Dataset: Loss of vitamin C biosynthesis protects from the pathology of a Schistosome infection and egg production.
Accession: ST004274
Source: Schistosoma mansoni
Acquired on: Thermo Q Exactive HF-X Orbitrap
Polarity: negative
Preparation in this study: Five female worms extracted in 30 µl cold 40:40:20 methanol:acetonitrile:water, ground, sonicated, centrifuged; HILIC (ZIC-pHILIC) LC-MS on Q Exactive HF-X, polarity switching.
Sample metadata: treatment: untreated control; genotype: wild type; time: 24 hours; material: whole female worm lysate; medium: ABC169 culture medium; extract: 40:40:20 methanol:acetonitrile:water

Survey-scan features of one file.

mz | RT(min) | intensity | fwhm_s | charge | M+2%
634.153 | 8.21 | 1.2e5 | 9 | - | -
168.028 | 8.23 | 1.5e6 | 9 | 1 | -
304.115 | 8.23 | 9.0e5 | 9 | 1 | -
331.055 | 8.23 | 3.0e5 | 6 | - | -
510.143 | 8.23 | 2.8e5 | 9 | - | -
228.049 | 8.23 | 2.8e5 | 10 | - | -
225.406 | 8.23 | 2.4e5 | 8 | - | -
496.147 | 8.23 | 1.4e5 | 5 | - | -
102.075 | 8.23 | 1.4e5 | 6 | - | -
513.067 | 8.23 | 1.3e5 | 8 | - | -
242.049 | 8.23 | 1.2e5 | 22 | - | -
157.006 | 8.23 | 1.1e5 | 21 | - | -
581.134 | 8.23 | 1.1e5 | 6 | - | -
130.039 | 8.23 | 1.0e5 | 9 | - | -
247.094 | 8.25 | 1.7e6 | 10 | - | -
315.081 | 8.25 | 1.1e6 | 7 | - | -
337.063 | 8.25 | 3.7e5 | 7 | - | -
353.037 | 8.25 | 2.7e5 | 8 | - | -
497.093 | 8.25 | 2.0e5 | 9 | - | -
211.001 | 8.25 | 1.9e5 | 14 | - | -
359.045 | 8.25 | 1.8e5 | 6 | - | -
102.037 | 8.25 | 1.4e5 | 8 | - | -
204.004 | 8.25 | 1.3e5 | 16 | - | -
152.002 | 8.25 | 1.1e5 | 8 | - | -
101.061 | 8.27 | 2.1e6 | 18 | - | -
146.048 | 8.27 | 5.4e5 | 10 | - | -
375.019 | 8.27 | 2.7e5 | 6 | - | -
334.126 | 8.27 | 2.3e5 | 11 | - | -
250.031 | 8.27 | 2.0e5 | 7 | - | -
159.103 | 8.27 | 1.3e5 | 19 | - | -
237.125 | 8.27 | 1.1e5 | 38 | - | -
301.065 | 8.29 | 3.8e5 | 9 | - | -
343.091 | 8.29 | 2.2e5 | 8 | - | -
266.005 | 8.29 | 2.0e5 | 9 | - | -
295.094 | 8.29 | 1.7e5 | 10 | - | -
187.061 | 8.29 | 1.2e5 | 9 | - | -
297.083 | 8.29 | 1.1e5 | 22 | - | -
161.046 | 8.31 | 2.2e6 | 8 | - | -
245.066 | 8.31 | 1.3e5 | 14 | - | -
280.104 | 8.31 | 1.1e5 | 9 | - | -
132.058 | 8.33 | 5.1e5 | 5 | - | -
297.244 | 8.33 | 2.3e5 | 121 | - | -
160.061 | 8.33 | 1.4e5 | 21 | - | -
170.833 | 8.35 | 2.5e5 | 15 | - | -
331.126 | 8.35 | 1.7e5 | 7 | - | -
251.989 | 8.35 | 1.5e5 | 8 | - | -
247.971 | 8.35 | 1.2e5 | 15 | - | -
166.015 | 8.35 | 1.1e5 | 16 | - | -
287.050 | 8.36 | 7.8e5 | 8 | 1 | -
132.059 | 8.36 | 6.8e5 | 7 | - | -
132.003 | 8.36 | 5.1e5 | 6 | - | -
132.027 | 8.36 | 4.0e5 | 10 | - | -
168.836 | 8.36 | 2.4e5 | 10 | - | -
232.009 | 8.36 | 2.2e5 | 8 | - | -
305.995 | 8.36 | 2.0e5 | 9 | - | -
303.024 | 8.36 | 1.4e5 | 8 | - | -
299.038 | 8.36 | 1.1e5 | 8 | - | -
267.011 | 8.36 | 1.0e5 | 11 | - | -
115.003 | 8.38 | 7.9e5 | 11 | - | -
154.012 | 8.38 | 5.8e5 | 9 | - | -
194.906 | 8.38 | 4.9e5 | 15 | - | -
356.103 | 8.38 | 1.4e5 | 18 | - | -
258.921 | 8.38 | 1.4e5 | 17 | - | -
132.982 | 8.38 | 1.3e5 | 11 | - | -
428.026 | 8.40 | 1.8e6 | 9 | 1 | -
487.100 | 8.40 | 1.2e6 | 9 | 1 | -
547.121 | 8.40 | 5.2e5 | 8 | 1 | -
236.015 | 8.40 | 1.8e5 | 10 | - | -
133.027 | 8.40 | 1.6e5 | 16 | - | -
172.830 | 8.40 | 1.5e5 | 10 | - | -
214.033 | 8.40 | 1.4e5 | 7 | - | -
169.986 | 8.40 | 1.3e5 | 9 | - | -
127.040 | 8.40 | 1.2e5 | 36 | - | -
137.996 | 8.40 | 1.2e5 | 36 | - | -
416.027 | 8.40 | 1.0e5 | 7 | - | -
326.111 | 8.42 | 2.8e5 | 16 | - | -
202.036 | 8.42 | 2.7e5 | 15 | - | -
119.036 | 8.42 | 2.1e5 | 10 | - | -
175.061 | 8.42 | 2.0e5 | 21 | - | -
175.047 | 8.42 | 1.5e5 | 11 | - | -
208.935 | 8.44 | 9.7e5 | 14 | - | -
210.932 | 8.44 | 3.5e5 | 16 | - | -
499.204 | 8.44 | 2.2e5 | 11 | - | -
170.046 | 8.44 | 1.7e5 | 11 | - | -
429.058 | 8.44 | 1.6e5 | 10 | - | -
291.083 | 8.44 | 1.2e5 | 9 | - | -
181.009 | 8.44 | 1.1e5 | 19 | - | -
255.310 | 8.44 | 1.1e5 | 9 | - | -
146.046 | 8.46 | 2.3e6 | 8 | - | -
255.237 | 8.46 | 4.5e5 | 13 | - | -
248.023 | 8.46 | 1.5e5 | 10 | - | -
154.051 | 8.46 | 1.0e5 | 33 | - | -
218.067 | 8.48 | 1.9e6 | 8 | 1 | -
185.057 | 8.48 | 1.1e6 | 9 | - | -
213.088 | 8.48 | 1.9e5 | 9 | - | -
119.059 | 8.48 | 1.7e5 | 53 | - | -
225.406 | 8.48 | 1.7e5 | 16 | - | -
255.225 | 8.48 | 1.6e5 | 11 | - | -
89.040 | 8.48 | 1.5e5 | 37 | - | -
326.049 | 8.48 | 1.4e5 | 9 | - | -
